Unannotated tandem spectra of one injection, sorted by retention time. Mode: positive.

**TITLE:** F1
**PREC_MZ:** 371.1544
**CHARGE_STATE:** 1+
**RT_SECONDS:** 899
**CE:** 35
Ion m/z;RelativeIntensity (%)
144.956;5.25
162.969;9.26
170.953;4.55
179.052;13.24
189.231;4.41
205.252;3.04
208.963;20.35
222.101;5.67
239.261;17.29
240.207;8.12
241.152;8.53
248.926;3.84
264.886;3.61
265.956;3.44
288.850;6.14
289.945;9.53
294.989;5.07
307.295;6.12
311.124;3.62
324.922;100.00
327.128;24.07
352.266;9.66
353.185;24.00
355.098;19.47

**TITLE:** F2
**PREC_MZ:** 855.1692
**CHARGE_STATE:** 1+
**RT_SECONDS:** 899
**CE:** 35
Ion m/z;RelativeIntensity (%)
485.217;21.31
520.771;100.00
660.171;68.55
722.247;31.25
794.891;64.16

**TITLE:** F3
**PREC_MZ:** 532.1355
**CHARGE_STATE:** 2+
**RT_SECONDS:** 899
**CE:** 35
Ion m/z;RelativeIntensity (%)
208.798;11.33
282.581;4.49
306.583;4.31
341.203;3.09
370.664;3.23
401.213;3.06
416.450;7.73
421.601;5.84
435.985;4.26
438.898;22.24
449.233;4.79
455.194;16.14
484.648;5.04
513.931;5.01
514.904;8.24
646.667;100.00
647.310;3.39
662.459;12.43
663.105;11.59
853.258;9.18
854.349;18.42

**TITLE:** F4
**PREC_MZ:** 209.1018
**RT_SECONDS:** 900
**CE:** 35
Ion m/z;RelativeIntensity (%)
121.000;5.71
128.951;18.40
146.870;3.26
150.879;12.12
153.079;7.01
163.059;52.49
164.946;8.73
167.021;9.88
172.964;30.66
176.989;8.79
181.077;16.98
185.961;5.83
190.947;100.00
192.000;4.20
193.113;9.14
194.118;5.66

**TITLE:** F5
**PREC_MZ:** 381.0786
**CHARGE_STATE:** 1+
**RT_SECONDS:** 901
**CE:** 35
Ion m/z;RelativeIntensity (%)
182.229;3.84
200.968;100.00
219.054;78.12
243.135;3.18
258.065;3.12
293.725;3.69
304.857;3.05
320.926;6.36
335.873;3.69
337.110;3.01
345.001;7.92
353.010;4.10
362.890;97.22

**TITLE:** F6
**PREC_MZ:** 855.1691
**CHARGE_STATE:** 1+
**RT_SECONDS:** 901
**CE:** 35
Ion m/z;RelativeIntensity (%)
485.123;42.70
625.451;100.00
662.546;19.32
792.469;96.09

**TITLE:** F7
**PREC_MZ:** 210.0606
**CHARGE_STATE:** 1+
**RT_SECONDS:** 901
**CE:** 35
Ion m/z;RelativeIntensity (%)
174.995;6.20
192.880;100.00

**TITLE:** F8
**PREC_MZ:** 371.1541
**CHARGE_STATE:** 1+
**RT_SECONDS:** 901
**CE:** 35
Ion m/z;RelativeIntensity (%)
133.038;9.33
135.132;8.32
145.063;7.70
147.087;5.45
162.965;19.04
171.000;29.88
172.191;10.96
177.190;12.45
178.902;21.29
189.044;12.93
190.044;19.91
208.800;83.06
221.020;6.17
226.038;5.21
241.043;22.27
247.239;9.40
251.272;6.14
256.831;11.92
265.173;7.63
267.018;18.08
281.001;4.77
283.266;5.11
286.121;10.80
288.995;10.58
290.005;12.12
309.172;16.98
317.045;7.35
325.102;100.00
326.050;8.37
327.302;11.65
328.408;19.06
352.191;9.11
353.151;94.38
353.834;6.99
355.108;25.12
362.030;13.28

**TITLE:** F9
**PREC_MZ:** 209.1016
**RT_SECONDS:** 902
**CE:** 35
Ion m/z;RelativeIntensity (%)
60.945;3.85
119.064;5.93
145.189;7.11
149.190;5.55
153.078;4.10
158.882;3.10
163.086;46.80
165.151;5.45
165.896;5.09
166.993;5.32
173.008;30.52
176.986;14.65
181.045;26.98
190.997;100.00
193.044;6.16

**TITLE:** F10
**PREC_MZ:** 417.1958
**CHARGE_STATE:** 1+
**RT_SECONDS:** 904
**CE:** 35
Ion m/z;RelativeIntensity (%)
145.053;4.40
191.106;7.75
209.008;17.09
210.130;11.90
211.204;6.74
255.160;3.17
261.021;3.55
261.728;3.16
269.046;10.46
270.999;3.78
287.147;6.46
295.136;10.01
311.190;7.11
318.047;4.55
320.769;3.55
325.275;14.66
327.036;25.59
329.065;11.33
341.316;10.24
344.049;4.17
353.125;3.10
355.124;7.56
357.228;9.21
358.211;3.01
363.026;12.85
370.005;3.26
370.766;48.12
371.721;4.31
376.095;4.47
381.041;5.58
388.666;5.97
396.718;18.04
399.057;100.00
408.334;8.33

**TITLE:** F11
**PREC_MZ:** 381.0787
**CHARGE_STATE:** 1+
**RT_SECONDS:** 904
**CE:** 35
Ion m/z;RelativeIntensity (%)
189.185;3.24
201.005;99.85
219.063;100.00
251.162;8.09
275.011;3.10
276.848;6.23
284.979;9.25
315.231;4.09
318.974;8.56
334.051;4.28
336.101;8.76
362.020;13.18
362.969;52.15

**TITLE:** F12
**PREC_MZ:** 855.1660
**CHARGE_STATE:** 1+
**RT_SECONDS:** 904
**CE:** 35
Ion m/z;RelativeIntensity (%)
625.315;21.51
644.899;100.00
662.828;40.30
698.054;61.60

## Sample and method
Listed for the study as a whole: Petroselinum crispum, blank sample
Mass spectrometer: LTQ-FT (Thermo Fisher Scientific)
Sample: cultivar: Paramount; tissue: shoot; treatment: cultivation shelf grown, 15N labeled; organism: Petroselinum crispum
Title: LC-MS analysis of parsley
